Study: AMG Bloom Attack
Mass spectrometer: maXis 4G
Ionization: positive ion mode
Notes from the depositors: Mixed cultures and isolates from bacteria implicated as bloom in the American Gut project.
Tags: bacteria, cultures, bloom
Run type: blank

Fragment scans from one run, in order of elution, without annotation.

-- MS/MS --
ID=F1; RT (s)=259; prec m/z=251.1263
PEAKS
• 251.126 ... 100
• 205.054 ... 15
• 149.007 ... 14
• 240.948 ... 12
• 169.068 ... 11
• 225.037 ... 11
• 91.049 ... 10
• 223.005 ... 8
• 97.098 ... 7
• 205.126 ... 7

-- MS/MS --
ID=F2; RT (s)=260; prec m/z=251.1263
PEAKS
• 251.129 ... 100
• 210.971 ... 10
• 229.118 ... 10
• 194.123 ... 9
• 203.935 ... 8
• 211.144 ... 8
• 247.972 ... 8
• 230.893 ... 8
• 207.088 ... 7
• 234.988 ... 7

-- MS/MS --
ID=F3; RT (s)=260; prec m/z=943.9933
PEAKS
• 943.991 ... 100
• 84.046 ... 10
• 389.003 ... 10
• 834.942 ... 9
• 940.997 ... 9
• 818.037 ... 9
• 938.000 ... 9
• 278.917 ... 8
• 742.188 ... 8
• 255.092 ... 8

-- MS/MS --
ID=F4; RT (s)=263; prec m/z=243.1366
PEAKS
• 243.137 ... 100
• 198.019 ... 10
• 175.027 ... 7
• 226.049 ... 7
• 227.202 ... 6
• 241.151 ... 6
• 167.032 ... 6
• 219.151 ... 6
• 120.078 ... 6
• 181.077 ... 6

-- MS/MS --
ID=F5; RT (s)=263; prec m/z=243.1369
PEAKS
• 243.136 ... 100
• 233.100 ... 12
• 134.965 ... 8
• 130.098 ... 7
• 220.003 ... 7
• 224.175 ... 6
• 198.950 ... 6
• 131.003 ... 6
• 150.953 ... 5
• 181.039 ... 5

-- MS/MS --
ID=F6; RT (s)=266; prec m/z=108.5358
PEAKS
• 96.010 ... 100
• 87.003 ... 86
• 105.014 ... 40
• 86.006 ... 25
• 95.011 ... 17
• 77.998 ... 11
• 106.015 ... 9
• 90.945 ... 9
• 94.010 ... 7
• 97.012 ... 6

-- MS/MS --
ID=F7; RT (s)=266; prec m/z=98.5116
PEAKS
• 87.004 ... 100
• 96.008 ... 97
• 88.022 ... 32
• 90.946 ... 12
• 96.033 ... 7
• 96.998 ... 7

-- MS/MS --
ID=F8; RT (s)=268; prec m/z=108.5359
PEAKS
• 96.011 ... 100
• 87.002 ... 82
• 87.106 ... 19
• 105.015 ... 19
• 86.006 ... 18
• 97.028 ... 18
• 95.013 ... 11
• 77.996 ... 10
• 79.015 ... 10
• 87.944 ... 10

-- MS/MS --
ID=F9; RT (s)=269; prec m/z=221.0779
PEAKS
• 221.079 ... 100
• 149.012 ... 14
• 180.109 ... 12
• 188.130 ... 9
• 123.996 ... 9
• 163.012 ... 9
• 177.951 ... 8
• 180.956 ... 8
• 187.114 ... 8
• 140.964 ... 8

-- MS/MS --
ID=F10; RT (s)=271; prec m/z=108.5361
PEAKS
• 96.010 ... 100
• 87.005 ... 34
• 105.014 ... 23
• 90.946 ... 7
• 95.014 ... 6

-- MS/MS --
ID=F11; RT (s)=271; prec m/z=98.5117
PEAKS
• 96.009 ... 100
• 87.003 ... 49
• 88.022 ... 16
• 97.008 ... 12
• 95.009 ... 8
• 92.948 ... 8
• 88.002 ... 7
• 90.947 ... 7
• 87.970 ... 6

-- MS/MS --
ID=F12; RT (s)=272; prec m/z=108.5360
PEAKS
• 96.009 ... 100
• 87.006 ... 39
• 105.014 ... 35
• 95.012 ... 15

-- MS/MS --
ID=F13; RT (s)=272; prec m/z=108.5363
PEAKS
• 105.014 ... 100
• 87.005 ... 94
• 96.009 ... 85
• 77.999 ... 38
• 86.006 ... 29
• 95.012 ... 24
• 104.012 ... 22
• 107.020 ... 17
• 91.051 ... 13
• 97.009 ... 13

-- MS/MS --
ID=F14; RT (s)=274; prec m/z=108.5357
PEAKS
• 96.009 ... 100
• 87.004 ... 67
• 82.994 ... 17
• 95.005 ... 10
• 95.981 ... 10

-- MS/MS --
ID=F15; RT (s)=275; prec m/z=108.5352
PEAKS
• 96.008 ... 100
• 87.004 ... 98
• 105.014 ... 28
• 82.997 ... 20
• 105.030 ... 18
• 86.005 ... 15
• 88.003 ... 14
• 81.070 ... 11

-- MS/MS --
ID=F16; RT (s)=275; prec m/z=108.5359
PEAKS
• 96.009 ... 100
• 87.003 ... 80
• 95.012 ... 19
• 90.947 ... 11
• 86.007 ... 10
• 88.006 ... 9
• 105.016 ... 8

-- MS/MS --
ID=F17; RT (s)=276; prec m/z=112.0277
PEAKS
• 93.021 ... 100
• 112.029 ... 66
• 88.025 ... 57
• 98.008 ... 53
• 99.018 ... 44
• 84.013 ... 36
• 97.009 ... 35
• 107.011 ... 20
• 97.026 ... 18
• 110.020 ... 16

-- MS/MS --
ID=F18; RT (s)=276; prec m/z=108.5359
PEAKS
• 87.004 ... 100
• 96.007 ... 75
• 86.005 ... 30
• 105.021 ... 20
• 99.951 ... 15
• 96.111 ... 13
• 102.022 ... 11
• 98.013 ... 10
• 79.054 ... 9
• 88.052 ... 8

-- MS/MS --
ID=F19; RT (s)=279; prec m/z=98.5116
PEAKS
• 87.004 ... 100
• 96.009 ... 87
• 90.942 ... 16
• 88.022 ... 16

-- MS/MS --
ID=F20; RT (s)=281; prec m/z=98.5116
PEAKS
• 96.008 ... 100
• 87.003 ... 78
• 88.021 ... 30
• 97.009 ... 14
• 95.865 ... 6
• 90.945 ... 6
• 96.031 ... 6

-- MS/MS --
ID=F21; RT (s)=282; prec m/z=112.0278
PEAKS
• 93.020 ... 100
• 97.009 ... 49
• 106.014 ... 38
• 99.021 ... 34
• 97.027 ... 29
• 88.022 ... 29
• 90.016 ... 21
• 109.020 ... 21
• 112.026 ... 20
• 98.007 ... 18

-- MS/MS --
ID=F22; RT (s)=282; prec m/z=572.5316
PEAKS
• 526.507 ... 100
• 527.006 ... 27
• 167.021 ... 26
• 230.921 ... 19
• 164.983 ... 18
• 149.012 ... 18
• 321.917 ... 15
• 535.496 ... 14
• 423.099 ... 13
• 453.946 ... 12

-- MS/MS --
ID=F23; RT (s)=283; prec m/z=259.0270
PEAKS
• 223.053 ... 100
• 149.011 ... 69
• 184.988 ... 65
• 202.996 ... 58
• 167.026 ... 49
• 131.002 ... 37
• 186.986 ... 37
• 103.075 ... 23
• 166.981 ... 23
• 224.060 ... 17

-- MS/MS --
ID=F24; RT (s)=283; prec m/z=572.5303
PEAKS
• 526.506 ... 100
• 527.009 ... 25
• 131.001 ... 12
• 378.125 ... 10
• 426.902 ... 9
• 80.945 ... 9
• 497.040 ... 9
• 303.100 ... 9
• 498.474 ... 9
• 500.101 ... 9

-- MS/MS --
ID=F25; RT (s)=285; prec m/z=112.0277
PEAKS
• 106.015 ... 100
• 93.020 ... 98
• 88.022 ... 60
• 97.028 ... 44
• 112.028 ... 39
• 98.007 ... 36
• 97.007 ... 34
• 99.019 ... 33
• 107.016 ... 20
• 88.002 ... 18

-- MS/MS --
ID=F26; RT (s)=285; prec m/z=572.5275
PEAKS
• 526.504 ... 100
• 167.022 ... 21
• 527.013 ... 15
• 509.296 ... 12
• 208.982 ... 11
• 354.099 ... 9
• 499.008 ... 9
• 527.992 ... 9
• 267.206 ... 8
• 497.196 ... 8

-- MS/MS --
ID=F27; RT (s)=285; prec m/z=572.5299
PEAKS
• 526.506 ... 100
• 527.519 ... 22
• 167.021 ... 20
• 535.515 ... 18
• 149.016 ... 17
• 247.940 ... 14
• 217.007 ... 11
• 221.997 ... 11
• 230.932 ... 11
• 526.067 ... 11

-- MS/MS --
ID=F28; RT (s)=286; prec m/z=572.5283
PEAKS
• 526.507 ... 100
• 527.007 ... 24
• 149.011 ... 23
• 247.935 ... 13
• 535.505 ... 13
• 547.023 ... 12
• 527.514 ... 10
• 245.938 ... 7
• 413.069 ... 6
• 527.997 ... 6

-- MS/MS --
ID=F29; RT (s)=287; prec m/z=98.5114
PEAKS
• 96.009 ... 100
• 87.004 ... 48
• 78.001 ... 14
• 90.943 ... 10
• 86.004 ... 5

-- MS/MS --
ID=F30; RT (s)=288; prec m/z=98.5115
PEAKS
• 87.005 ... 100
• 96.008 ... 47
• 86.005 ... 16
• 79.015 ... 15
• 88.020 ... 14
• 89.961 ... 13
• 82.994 ... 11
• 95.008 ... 11

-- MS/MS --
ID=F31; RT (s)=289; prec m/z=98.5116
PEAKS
• 96.008 ... 100
• 88.023 ... 32
• 87.004 ... 26
• 97.007 ... 18
• 77.997 ... 8
• 86.004 ... 6
• 90.943 ... 5

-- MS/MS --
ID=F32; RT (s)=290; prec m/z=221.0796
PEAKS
• 221.080 ... 100
• 161.097 ... 36
• 210.130 ... 14
• 182.070 ... 11
• 189.956 ... 9
• 158.988 ... 9
• 168.993 ... 9
• 198.108 ... 9
• 188.124 ... 8
• 137.082 ... 8

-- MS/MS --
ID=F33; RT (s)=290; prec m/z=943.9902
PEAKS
• 943.995 ... 100
• 512.689 ... 13
• 427.958 ... 12
• 793.255 ... 12
• 248.087 ... 12
• 499.214 ... 12
• 813.033 ... 11
• 222.987 ... 10
• 256.854 ... 10
• 407.040 ... 10

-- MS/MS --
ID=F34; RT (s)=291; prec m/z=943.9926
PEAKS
• 943.994 ... 100
• 276.942 ... 15
• 388.990 ... 15
• 221.076 ... 15
• 602.966 ... 14
• 355.356 ... 14
• 534.865 ... 13
• 568.001 ... 12
• 901.275 ... 11
• 319.293 ... 11

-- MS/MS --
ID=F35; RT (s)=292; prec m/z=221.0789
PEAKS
• 221.078 ... 100
• 218.122 ... 16
• 143.007 ... 13
• 171.017 ... 12
• 164.105 ... 10
• 84.959 ... 9
• 137.923 ... 9
• 142.080 ... 9
• 175.101 ... 8
• 188.081 ... 8

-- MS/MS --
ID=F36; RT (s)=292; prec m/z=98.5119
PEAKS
• 96.008 ... 100
• 87.003 ... 44
• 90.947 ... 18
• 86.017 ... 17
• 97.006 ... 14
• 88.027 ... 13

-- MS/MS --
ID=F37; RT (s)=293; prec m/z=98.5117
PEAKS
• 96.008 ... 100
• 87.003 ... 51
• 88.020 ... 17
• 90.947 ... 13
• 78.000 ... 8

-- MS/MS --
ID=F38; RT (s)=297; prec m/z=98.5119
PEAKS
• 87.003 ... 100
• 96.008 ... 39
• 79.018 ... 10
• 86.002 ... 10
• 88.023 ... 8
• 92.056 ... 3

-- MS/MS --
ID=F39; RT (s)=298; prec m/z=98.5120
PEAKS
• 87.004 ... 100
• 96.009 ... 97
• 88.024 ... 62
• 79.017 ... 27
• 97.010 ... 27
• 96.873 ... 15

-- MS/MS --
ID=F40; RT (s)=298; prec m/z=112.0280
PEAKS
• 93.020 ... 100
• 97.009 ... 88
• 112.027 ... 71
• 106.014 ... 65
• 88.021 ... 53
• 107.010 ... 41
• 97.029 ... 34
• 99.019 ... 27
• 84.015 ... 23
• 98.006 ... 22

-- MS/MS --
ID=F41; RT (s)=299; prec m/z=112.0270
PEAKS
• 106.015 ... 100
• 88.021 ... 65
• 98.005 ... 61
• 99.020 ... 61
• 107.011 ... 54
• 93.019 ... 52
• 97.009 ... 38
• 97.027 ... 38
• 109.017 ... 34
• 88.004 ... 33

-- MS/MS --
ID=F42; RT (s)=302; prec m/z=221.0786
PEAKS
• 221.079 ... 100
• 91.055 ... 13
• 132.093 ... 11
• 141.995 ... 10
• 144.023 ... 10
• 181.012 ... 10
• 148.972 ... 9
• 210.122 ... 9
• 95.085 ... 8
• 200.121 ... 8

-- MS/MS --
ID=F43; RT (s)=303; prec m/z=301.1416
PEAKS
• 301.145 ... 100
• 240.216 ... 12
• 149.009 ... 10
• 257.187 ... 10
• 167.022 ... 10
• 271.044 ... 8
• 202.981 ... 8
• 209.053 ... 8
• 212.163 ... 8
• 244.088 ... 8

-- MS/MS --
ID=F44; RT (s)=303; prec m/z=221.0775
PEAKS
• 221.078 ... 100
• 210.118 ... 18
• 171.008 ... 17
• 164.922 ... 13
• 210.002 ... 13
• 216.921 ... 12
• 101.940 ... 12
• 131.034 ... 11
• 95.085 ... 11
• 180.139 ... 8

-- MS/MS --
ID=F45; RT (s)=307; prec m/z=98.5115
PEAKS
• 87.004 ... 100
• 96.008 ... 40
• 88.022 ... 35
• 97.008 ... 26
• 86.006 ... 26
• 88.004 ... 11
• 88.923 ... 9

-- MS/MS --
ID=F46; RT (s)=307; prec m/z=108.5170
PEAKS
• 87.004 ... 100
• 96.009 ... 36
• 95.011 ... 35
• 90.946 ... 18
• 105.010 ... 12
• 103.019 ... 11

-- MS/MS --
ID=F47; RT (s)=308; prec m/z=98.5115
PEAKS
• 96.009 ... 100
• 87.004 ... 20
• 90.942 ... 16
• 88.021 ... 14
• 87.047 ... 13
• 88.004 ... 13
• 95.011 ... 13
• 84.998 ... 8

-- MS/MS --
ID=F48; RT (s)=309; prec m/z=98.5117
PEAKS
• 96.008 ... 100
• 87.004 ... 41
• 88.023 ... 19
• 97.008 ... 11
• 90.946 ... 7
• 79.020 ... 7
• 77.003 ... 6
• 79.995 ... 6
• 84.950 ... 5
• 87.107 ... 3

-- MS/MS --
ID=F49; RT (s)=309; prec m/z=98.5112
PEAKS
• 96.009 ... 100
• 87.004 ... 71
• 88.024 ... 26
• 97.006 ... 21
• 90.008 ... 8

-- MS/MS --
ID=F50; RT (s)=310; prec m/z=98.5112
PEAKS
• 96.009 ... 100
• 87.004 ... 28
• 88.020 ... 20
• 97.008 ... 16
• 79.017 ... 13
• 86.012 ... 9

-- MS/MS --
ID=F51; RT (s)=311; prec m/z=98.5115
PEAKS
• 96.010 ... 100
• 87.004 ... 82
• 88.005 ... 37
• 88.021 ... 24
• 97.009 ... 16
• 86.004 ... 15
• 78.001 ... 8
• 96.085 ... 6

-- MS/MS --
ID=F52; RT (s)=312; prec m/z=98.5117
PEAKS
• 87.005 ... 100
• 96.009 ... 59
• 88.022 ... 40
• 97.011 ... 25
• 88.004 ... 22
• 77.998 ... 16
• 79.016 ... 14
• 95.009 ... 11
• 90.946 ... 8
• 96.996 ... 8

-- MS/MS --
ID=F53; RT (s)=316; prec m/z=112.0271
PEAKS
• 106.015 ... 100
• 93.019 ... 84
• 97.029 ... 72
• 97.008 ... 67
• 88.023 ... 67
• 107.011 ... 52
• 112.026 ... 43
• 88.006 ... 38
• 100.013 ... 37
• 99.023 ... 36

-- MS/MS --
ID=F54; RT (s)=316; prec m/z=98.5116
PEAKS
• 96.008 ... 100
• 87.003 ... 74
• 88.024 ... 40
• 77.003 ... 16
• 97.008 ... 15
• 91.028 ... 13
• 90.950 ... 12
• 79.015 ... 8

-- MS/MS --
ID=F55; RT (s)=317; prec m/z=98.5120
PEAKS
• 96.008 ... 100
• 87.003 ... 78
• 88.022 ... 53
• 97.006 ... 40
• 86.018 ... 15
• 79.018 ... 14
• 80.972 ... 9
• 90.943 ... 9

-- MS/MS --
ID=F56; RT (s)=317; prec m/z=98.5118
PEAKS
• 87.004 ... 100
• 88.022 ... 33
• 96.009 ... 19

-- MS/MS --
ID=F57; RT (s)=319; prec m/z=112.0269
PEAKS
• 97.027 ... 100
• 97.009 ... 95
• 93.020 ... 83
• 98.008 ... 56
• 106.013 ... 44
• 99.020 ... 40
• 100.010 ... 28
• 89.001 ... 27
• 107.013 ... 22
• 112.029 ... 18

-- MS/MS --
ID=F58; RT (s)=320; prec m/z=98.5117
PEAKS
• 96.009 ... 100
• 87.003 ... 51
• 88.022 ... 34
• 97.009 ... 26
• 88.003 ... 11
• 90.952 ... 11

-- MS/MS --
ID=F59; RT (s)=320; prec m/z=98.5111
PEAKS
• 96.009 ... 100
• 87.003 ... 90
• 88.022 ... 13
• 97.009 ... 13
• 94.945 ... 5

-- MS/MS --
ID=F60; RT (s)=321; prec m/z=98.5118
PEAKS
• 87.003 ... 100
• 96.010 ... 91
• 88.023 ... 56
• 97.011 ... 44
• 79.021 ... 27
• 77.996 ... 16
• 81.069 ... 14
• 86.006 ... 14
• 90.946 ... 14
• 95.028 ... 14
